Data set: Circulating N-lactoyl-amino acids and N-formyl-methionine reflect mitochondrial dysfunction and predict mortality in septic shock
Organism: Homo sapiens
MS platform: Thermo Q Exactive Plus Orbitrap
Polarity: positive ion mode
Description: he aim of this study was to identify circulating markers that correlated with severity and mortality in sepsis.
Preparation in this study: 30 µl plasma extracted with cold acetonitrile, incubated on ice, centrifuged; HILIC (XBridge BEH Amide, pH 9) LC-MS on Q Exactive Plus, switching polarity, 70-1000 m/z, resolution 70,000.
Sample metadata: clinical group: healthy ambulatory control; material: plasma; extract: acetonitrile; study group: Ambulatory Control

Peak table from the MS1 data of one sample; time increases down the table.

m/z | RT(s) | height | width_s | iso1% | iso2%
196.067 | 217 | 4.5e4 | 20 | - | -
83.049 | 217 | 4.0e4 | 16 | - | -
183.035 | 217 | 3.4e4 | 18 | - | -
476.191 | 217 | 3.1e4 | 11 | - | -
169.594 | 219 | 1.0e6 | 6 | 20 | -
160.076 | 219 | 6.1e5 | 5 | - | -
219.076 | 219 | 3.9e5 | 5 | 11 | -
721.055 | 219 | 3.4e5 | 23 | - | -
551.062 | 219 | 3.0e5 | 23 | - | -
283.008 | 219 | 3.0e5 | 6 | 12 | 84
432.311 | 219 | 2.2e5 | 5 | - | -
414.300 | 219 | 2.1e5 | 5 | - | -
547.305 | 219 | 1.9e5 | 4 | - | -
478.197 | 219 | 1.8e5 | 9 | 27 | -
447.051 | 219 | 1.6e5 | 18 | - | -
452.045 | 219 | 1.2e5 | 19 | - | -
177.102 | 219 | 1.2e5 | 5 | - | -
337.051 | 219 | 1.1e5 | 18 | - | -
79.672 | 219 | 1.0e5 | 9 | - | -
874.074 | 219 | 1.0e5 | 21 | - | -
662.061 | 219 | 1.0e5 | 24 | - | -
78.784 | 219 | 9.7e4 | 5 | - | -
365.550 | 219 | 7.1e4 | 13 | - | -
312.547 | 219 | 6.8e4 | 16 | - | -
449.047 | 219 | 5.7e4 | 14 | - | -
247.100 | 219 | 5.4e4 | 6 | - | -
159.590 | 219 | 5.3e4 | 5 | - | -
265.981 | 219 | 5.1e4 | 10 | - | -
111.044 | 219 | 4.9e4 | 17 | - | -
194.070 | 219 | 4.7e4 | 19 | - | -
313.545 | 219 | 4.5e4 | 9 | - | -
711.134 | 219 | 3.8e4 | 16 | - | -
823.066 | 219 | 3.5e4 | 6 | - | -
472.554 | 219 | 3.0e4 | 9 | - | -
179.037 | 219 | 3.0e4 | 5 | - | -
399.042 | 219 | 3.0e4 | 16 | - | -
499.056 | 220 | 8.5e5 | 23 | - | -
501.054 | 220 | 6.3e5 | 24 | - | -
450.048 | 220 | 4.8e5 | 19 | - | -
550.062 | 220 | 2.2e5 | 23 | - | -
